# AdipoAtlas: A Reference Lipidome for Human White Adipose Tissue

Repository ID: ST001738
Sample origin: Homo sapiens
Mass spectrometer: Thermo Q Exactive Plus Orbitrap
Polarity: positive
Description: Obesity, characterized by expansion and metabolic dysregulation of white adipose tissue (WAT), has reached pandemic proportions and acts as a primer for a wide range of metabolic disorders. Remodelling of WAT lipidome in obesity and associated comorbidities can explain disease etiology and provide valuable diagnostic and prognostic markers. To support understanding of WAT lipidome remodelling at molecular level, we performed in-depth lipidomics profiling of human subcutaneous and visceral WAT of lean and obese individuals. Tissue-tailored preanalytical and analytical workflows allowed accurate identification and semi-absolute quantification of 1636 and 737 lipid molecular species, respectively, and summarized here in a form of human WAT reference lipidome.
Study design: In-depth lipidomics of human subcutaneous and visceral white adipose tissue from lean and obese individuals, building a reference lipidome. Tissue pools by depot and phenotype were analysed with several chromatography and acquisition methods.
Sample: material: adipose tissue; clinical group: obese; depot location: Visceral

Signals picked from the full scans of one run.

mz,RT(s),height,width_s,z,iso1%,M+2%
175.985,352,1.8e6,3,-,-,-
199.999,352,1.8e6,2,-,-,-
487.352,352,1.7e6,2,1,25,-
478.293,352,1.4e6,2,1,23,-
183.062,352,1.3e6,2,-,-,-
158.973,352,1.1e6,2,-,-,-
480.309,352,1.1e6,2,1,28,-
180.978,352,1.0e6,2,-,-,-
202.994,352,1.0e6,2,-,-,-
482.324,352,9.4e5,2,1,23,-
263.044,352,9.0e5,2,-,-,-
176.023,352,8.9e5,3,-,-,-
182.102,352,8.7e5,2,-,-,-
177.981,352,7.5e5,2,-,-,-
193.986,352,6.7e5,3,-,-,-
201.072,352,5.7e5,2,-,-,-
217.050,352,5.4e5,2,-,-,-
763.492,352,5.0e5,2,2,90,-
184.145,352,5.0e5,2,-,-,-
161.082,354,3.0e6,3,1,9,-
165.077,354,2.2e6,3,1,8,-
179.093,354,1.9e6,3,1,9,-
175.098,354,1.7e6,3,-,-,-
152.082,354,1.3e6,4,-,-,-
177.077,354,7.7e5,3,-,-,-
156.077,354,7.3e5,4,-,-,-
173.082,354,6.9e5,9,-,-,-
200.093,354,6.8e5,3,-,-,-
223.064,354,5.5e5,3,-,-,-
159.067,354,5.2e5,9,-,-,-
191.093,354,5.1e5,6,-,-,-
178.109,355,1.9e6,4,1,10,-
202.109,355,1.3e6,4,1,10,-
188.093,355,1.0e6,4,-,-,-
244.198,355,2.0e6,4,-,-,-
187.058,355,7.0e5,3,-,-,-
199.039,356,2.8e6,4,1,7,-
211.012,356,2.2e6,3,-,-,-
175.985,356,1.9e6,3,-,-,-
231.116,356,1.4e6,6,-,-,-
158.973,356,1.1e6,3,-,-,-
183.062,356,1.0e6,3,-,-,-
176.023,356,9.5e5,3,-,-,-
177.981,356,7.9e5,3,-,-,-
202.994,356,7.9e5,4,-,-,-
478.293,356,6.5e5,3,1,27,-
217.050,356,6.3e5,4,-,-,-
193.986,356,6.0e5,3,-,-,-
201.072,356,5.6e5,4,-,-,-
165.051,356,2.1e6,4,1,6,15
192.124,356,1.9e6,4,1,10,-
199.999,356,1.5e6,4,-,-,-
167.129,356,1.3e6,4,-,-,-
487.390,356,1.3e6,2,1,31,-
169.108,356,1.1e6,4,-,-,-
158.092,356,1.0e6,4,-,-,-
487.299,356,9.5e5,2,2,45,-
179.129,356,9.1e5,4,-,-,-
194.140,356,8.9e5,4,-,-,-
206.140,356,7.3e5,4,-,-,-
180.124,356,7.2e5,4,-,-,-
155.129,356,7.1e5,4,-,-,-
231.135,356,6.4e5,4,-,-,-
763.492,356,6.2e5,3,2,92,-
219.135,356,5.7e5,4,-,-,-
454.293,356,5.5e5,4,1,31,-
487.353,356,5.2e5,3,1,29,-
222.005,357,7.5e5,3,-,-,-
165.077,357,2.0e6,6,1,6,-
173.082,357,5.7e5,3,-,-,-
223.064,358,5.1e5,2,-,-,-
181.028,359,2.2e6,3,-,-,-
198.989,359,7.1e5,2,-,-,-
157.084,359,5.1e5,6,-,-,-
366.975,360,3.3e6,3,-,-,-
426.988,360,3.1e6,6,1,13,-
202.969,360,2.6e6,3,-,-,-
448.978,360,2.5e6,3,-,-,-
280.954,360,2.2e6,2,-,-,-
362.957,360,2.1e6,2,-,-,-
222.005,360,2.0e6,3,-,-,-
271.973,360,2.0e6,3,-,-,-
244.954,360,1.9e6,3,-,-,-
164.920,360,1.6e6,2,-,-,-
530.981,360,1.5e6,2,-,-,-
435.979,360,1.1e6,2,-,-,-
175.095,360,1.0e6,3,-,-,-
444.960,360,9.6e5,4,-,-,-
517.982,360,9.3e5,2,-,-,-
247.004,360,9.0e5,2,-,-,-
612.984,360,8.1e5,9,-,-,-
353.976,360,7.9e5,5,-,-,-
282.949,360,7.7e5,3,-,-,-
364.953,360,7.6e5,4,-,-,-
329.007,360,7.6e5,3,-,-,-
408.960,360,6.1e5,2,-,-,-
299.183,360,6.1e5,3,-,-,-
490.963,360,6.0e5,10,-,-,-
367.952,360,5.9e5,3,-,-,-
281.952,360,5.5e5,3,-,-,-
189.970,360,5.2e5,2,-,-,-
446.955,360,5.0e5,2,-,-,-
202.109,360,6.8e5,9,-,-,-
161.082,361,1.7e6,3,-,-,-
175.098,361,9.2e5,3,-,-,-
152.082,361,9.0e5,4,-,-,-
228.983,361,5.8e5,4,-,-,-
200.093,361,5.1e5,3,-,-,-
625.985,361,3.6e6,4,1,14,-
666.986,361,3.5e6,3,-,-,-
543.982,361,2.9e6,2,-,-,-
508.991,361,2.6e6,9,-,-,-
318.075,361,2.3e6,2,-,-,-
636.976,361,1.7e6,9,-,-,-
585.485,361,1.4e6,7,2,35,-
708.489,361,1.4e6,4,-,-,-
667.488,361,1.2e6,3,-,-,-
340.056,361,1.2e6,2,-,-,-
736.961,361,7.8e5,10,-,-,-
749.991,361,7.7e5,9,-,-,-
269.143,361,7.4e5,8,-,-,-
220.167,361,7.1e5,6,-,-,-
818.963,361,6.8e5,3,-,-,-
1064.974,361,6.7e5,11,-,-,-
790.992,361,6.5e5,4,-,-,-
502.980,361,6.4e5,5,-,-,-
400.078,361,6.3e5,9,-,-,-
493.013,361,5.8e5,7,-,-,-
654.958,361,4.9e5,2,-,-,-
293.009,362,5.0e5,7,-,-,-
172.980,362,1.7e6,8,-,-,-
268.983,362,9.3e5,7,-,-,-
597.033,362,6.6e5,6,-,-,-
189.113,362,5.3e5,9,-,-,-
268.988,363,1.6e6,8,-,-,-
626.487,363,8.7e5,10,-,-,-
544.484,363,7.7e5,5,-,-,-
582.995,363,3.8e6,7,1,16,-
707.988,363,2.5e6,6,-,-,-
433.019,363,2.0e6,7,-,-,-
515.026,363,1.5e6,7,-,-,-
912.995,363,1.4e6,6,-,-,-
1171.534,363,1.4e6,5,-,-,-
514.985,363,1.3e6,7,-,-,-
795.010,363,9.8e5,7,2,54,-
967.529,363,9.0e5,4,-,-,-
600.018,363,8.5e5,9,-,-,-
268.854,363,8.4e5,9,-,-,-
911.007,363,8.0e5,7,-,-,-
768.447,363,7.8e5,6,-,-,-
432.984,363,7.2e5,10,-,-,-
283.014,363,7.1e5,8,-,-,-
666.002,363,6.8e5,6,-,-,-
255.978,363,6.4e5,5,-,-,-
838.571,363,5.8e5,4,-,-,-
678.479,363,5.2e5,3,-,-,-
165.077,364,2.9e6,5,-,-,-
161.082,364,2.4e6,2,-,-,-
179.093,364,2.4e6,10,-,-,-
241.975,364,1.7e6,2,-,-,-
156.077,364,1.4e6,4,-,-,-
159.067,364,6.2e5,9,-,-,-
918.014,364,5.3e5,6,-,-,-
268.986,364,1.1e6,8,-,-,-
277.098,364,7.3e5,4,-,-,-
186.988,364,6.6e5,6,-,-,-
554.972,364,5.7e5,6,-,-,-
187.003,364,5.2e5,11,-,-,-
1007.527,365,2.9e6,6,-,-,-
748.989,365,2.3e6,8,-,-,-
595.974,365,1.9e6,9,2,41,-
186.999,365,1.8e6,10,-,-,-
829.004,365,1.6e6,6,-,-,-
747.000,365,1.6e6,4,-,-,-
993.010,365,9.8e5,7,-,-,-
272.006,365,9.3e5,7,-,-,-
995.500,365,8.1e5,5,-,-,-
188.093,365,7.2e5,11,-,-,-
840.587,365,5.5e5,4,-,-,-
639.015,365,5.5e5,8,-,-,-
638.012,366,3.8e6,8,2,64,-
1130.030,366,3.5e6,3,1,26,-
679.515,366,2.5e6,6,-,-,-
253.066,366,2.3e6,4,-,-,-
789.990,366,2.3e6,4,2,50,-
186.991,366,2.1e6,6,-,-,-
953.997,366,1.7e6,4,1,34,-
590.994,366,1.7e6,4,-,-,-
994.998,366,1.6e6,3,-,-,-
161.082,366,1.5e6,4,-,-,-
667.488,366,1.5e6,4,-,-,-
228.022,366,1.4e6,6,-,-,-
672.996,366,1.4e6,9,-,-,-
1130.532,366,1.3e6,6,2,71,-
335.069,366,1.2e6,3,-,-,-
754.999,366,1.1e6,9,-,-,-
1036.000,366,1.0e6,3,-,-,-
1077.002,366,8.3e5,7,-,-,-
872.495,366,8.3e5,4,-,-,-
417.072,366,8.0e5,3,-,-,-
837.002,366,7.8e5,6,-,-,-
231.084,366,7.7e5,5,-,-,-
1118.003,366,7.3e5,5,2,69,-
913.497,366,7.1e5,9,-,-,-
1034.360,366,7.0e5,5,-,-,-
177.077,366,5.4e5,9,-,-,-
836.012,366,5.1e5,7,2,59,-
189.000,366,3.3e6,9,-,-,-
896.575,367,3.2e6,4,1,51,-
816.588,367,3.0e6,3,1,49,-
664.998,367,3.0e6,7,-,-,-
1089.530,367,3.0e6,5,-,-,-
350.990,367,2.3e6,4,-,-,-
351.013,367,2.0e6,8,-,-,-
871.994,367,2.0e6,3,-,-,-
448.978,367,2.0e6,3,-,-,-
830.992,367,1.9e6,8,2,50,-
898.590,367,1.8e6,4,1,50,-
366.975,367,1.7e6,3,-,-,-
812.556,367,1.6e6,4,1,60,-
530.981,367,1.3e6,5,-,-,-
877.012,367,1.1e6,4,-,-,-
677.977,367,1.1e6,9,-,-,-
718.978,367,1.0e6,9,-,-,-
749.490,367,1.0e6,10,-,-,-
982.972,367,9.7e5,5,-,-,-
759.980,367,8.6e5,5,-,-,-
900.968,367,8.2e5,4,-,-,-
1159.005,367,7.7e5,4,-,-,-
754.008,367,7.0e5,5,-,-,-
852.551,367,6.6e5,5,1,56,-
894.559,367,6.2e5,5,-,-,-
1060.581,367,5.9e5,4,-,-,-
978.577,367,5.9e5,3,-,-,-
934.554,367,5.5e5,3,-,-,-
501.995,367,5.4e5,8,-,-,-
419.992,367,5.3e5,7,-,-,-
241.975,367,2.9e6,2,-,-,-
637.477,367,5.7e5,6,-,-,-
202.108,369,7.0e5,2,-,-,-
720.014,371,3.5e6,3,-,-,-
856.582,371,3.3e6,2,1,70,-
814.572,371,2.9e6,2,1,57,-
884.021,371,2.8e6,2,-,-,-
418.989,371,2.6e6,2,-,-,-
543.982,371,2.5e6,2,2,35,-
666.987,371,2.2e6,3,-,-,-
187.000,371,2.1e6,2,1,11,10
336.986,371,1.9e6,2,-,-,-
816.588,371,1.8e6,2,-,-,-
186.991,371,1.8e6,3,-,-,-
938.585,371,1.8e6,2,1,57,-
508.991,371,1.7e6,2,-,-,-
952.562,371,1.7e6,2,-,-,-
284.972,371,1.7e6,2,-,-,-
748.989,371,1.6e6,3,-,-,-
763.021,371,1.6e6,3,-,-,-
590.994,371,1.6e6,2,-,-,-
269.008,371,1.6e6,3,-,-,-
843.521,371,1.5e6,3,-,-,-
318.075,371,1.5e6,2,-,-,-
720.516,371,1.4e6,3,-,-,-
638.012,371,1.4e6,3,-,-,-
854.566,371,1.4e6,2,1,57,-
812.556,371,1.4e6,2,-,-,-
761.518,371,1.3e6,3,-,-,-
664.998,371,1.2e6,2,-,-,-
186.992,371,1.2e6,5,-,-,-
896.575,371,1.2e6,3,-,-,-
871.994,371,1.1e6,3,-,-,-
679.515,371,1.1e6,3,-,-,-
362.957,371,1.0e6,2,-,-,-
1034.565,371,1.0e6,2,-,-,-
966.526,371,9.9e5,3,-,-,-
747.000,371,9.1e5,3,-,-,-
834.600,371,9.0e5,2,-,-,-
802.572,371,7.7e5,2,1,31,-
271.973,371,7.3e5,2,-,-,-
526.964,371,7.3e5,3,-,-,-
815.788,371,7.2e5,4,-,-,-
444.960,371,7.1e5,3,-,-,-
793.593,371,7.0e5,4,-,-,-
244.954,371,7.0e5,2,-,-,-
1116.569,371,6.7e5,2,-,-,-
329.007,371,6.1e5,3,-,-,-
936.570,371,6.0e5,3,-,-,-
637.477,371,5.8e5,2,-,-,-
856.788,371,5.7e5,3,-,-,-
718.979,371,5.4e5,3,-,-,-
468.971,371,5.2e5,3,-,-,-
177.077,372,7.7e5,3,-,-,-
202.109,372,7.3e5,2,-,-,-
228.022,373,4.9e5,4,-,-,-
198.185,374,2.8e6,6,-,-,-
161.082,374,2.1e6,2,-,-,-
268.992,374,1.8e6,3,-,-,-
366.975,374,1.5e6,3,-,-,-
786.540,374,1.5e6,3,1,41,-
994.572,374,1.5e6,4,1,67,-
222.005,374,1.3e6,4,-,-,-
764.558,374,1.3e6,3,1,43,-
448.978,374,1.1e6,3,-,-,-
835.604,374,8.4e5,4,-,-,-
953.566,374,8.1e5,4,1,66,-
938.584,374,7.8e5,3,-,-,-
1076.576,374,6.7e5,3,1,70,-
992.556,374,6.3e5,4,1,74,-
351.013,374,6.0e5,3,-,-,-
530.981,374,5.8e5,3,-,-,-
164.920,374,5.8e5,4,-,-,-
247.004,374,5.5e5,4,-,-,-
228.984,374,5.4e5,4,-,-,-
632.793,374,5.4e5,4,-,-,-
844.581,374,5.1e5,5,-,-,-
284.972,375,3.5e6,3,-,-,-
181.028,375,1.4e6,4,-,-,-
1078.591,375,1.4e6,4,1,63,19
362.957,375,1.3e6,4,-,-,-
818.605,375,6.2e5,3,-,-,-
940.601,375,5.3e5,3,1,72,-
910.553,375,3.0e6,3,1,56,-
996.588,375,2.6e6,4,1,61,15
833.083,375,2.1e6,3,1,18,-
180.978,375,1.9e6,4,-,-,-
858.598,375,1.7e6,4,1,48,-
280.954,375,1.5e6,4,-,-,-
836.616,375,1.5e6,4,1,63,-
832.075,375,1.4e6,3,-,-,-
202.969,375,1.3e6,4,-,-,-
793.592,375,1.2e6,3,-,-,-
831.068,375,1.1e6,3,-,-,-
872.571,375,9.7e5,3,1,60,-
817.590,375,9.1e5,4,-,-,-
860.614,375,8.0e5,3,1,45,-
1160.594,375,7.4e5,5,1,54,-
202.109,375,6.2e5,4,-,-,-
282.949,375,6.0e5,8,-,-,-
796.585,375,5.7e5,2,-,-,-
830.060,375,5.7e5,2,-,-,-
198.989,375,5.3e5,5,-,-,-
216.085,377,2.7e6,4,-,-,-
161.082,377,2.5e6,3,-,-,-
179.093,377,1.7e6,4,-,-,-
175.098,377,1.2e6,4,-,-,-
152.082,377,1.1e6,3,-,-,-
223.064,377,6.8e5,8,-,-,-
189.113,377,6.5e5,2,-,-,-
200.093,377,6.5e5,4,-,-,-
173.082,377,6.1e5,6,-,-,-
177.077,377,6.1e5,5,-,-,-
160.074,377,5.2e5,3,-,-,-
165.077,377,2.2e6,4,1,8,-
167.093,377,8.6e5,3,-,-,-
177.113,377,8.1e5,4,1,11,-
154.097,377,6.1e5,4,-,-,-
818.566,378,2.0e6,3,2,60,-
968.557,378,1.8e6,3,1,59,17
151.098,378,1.5e6,5,-,-,-
836.617,378,1.1e6,3,-,-,-
872.575,378,1.0e6,2,-,-,-
796.585,378,7.6e5,3,-,-,-
1050.560,378,7.1e5,2,1,62,17
816.551,378,5.5e5,3,2,111,-
874.591,378,5.1e5,2,1,57,-
898.590,378,5.0e5,3,1,42,-
222.005,378,1.1e6,6,-,-,-
785.577,378,7.9e5,4,1,11,-
180.978,380,1.6e6,4,1,7,-
216.086,380,1.1e6,4,-,-,-
280.954,380,8.3e5,7,-,-,-
802.535,380,3.4e6,4,1,51,-
816.587,380,2.7e6,6,1,54,-
805.053,380,2.1e6,4,1,35,-
916.601,380,7.4e5,4,-,-,-
410.762,380,7.0e5,4,-,-,-
797.562,380,6.3e5,2,2,79,-
820.076,380,6.3e5,4,-,-,-
884.538,380,5.7e5,3,1,57,-
362.957,380,5.1e5,6,-,-,-
284.972,382,3.0e6,4,1,7,8
820.525,382,2.1e6,3,1,55,-
151.098,382,1.9e6,4,-,-,-
161.082,382,1.7e6,3,-,-,-
846.559,382,1.4e6,3,1,50,-
807.068,382,1.1e6,4,-,-,-
756.590,382,1.1e6,4,1,45,-
366.975,382,1.0e6,6,-,-,-
818.605,382,9.3e5,4,-,-,-
167.129,382,7.1e5,11,-,-,-
773.626,382,6.8e5,4,-,-,-
820.581,382,6.7e5,4,2,57,-
848.575,382,6.3e5,4,-,-,-
837.619,382,6.1e5,4,-,-,-
778.572,382,5.9e5,3,1,59,-
204.124,382,5.3e5,3,-,-,-
768.554,382,5.0e5,3,-,-,-
785.055,382,4.9e5,4,2,89,-
199.001,383,3.5e6,3,-,-,-
796.623,383,1.6e6,6,1,62,-
202.969,383,1.5e6,5,-,-,-
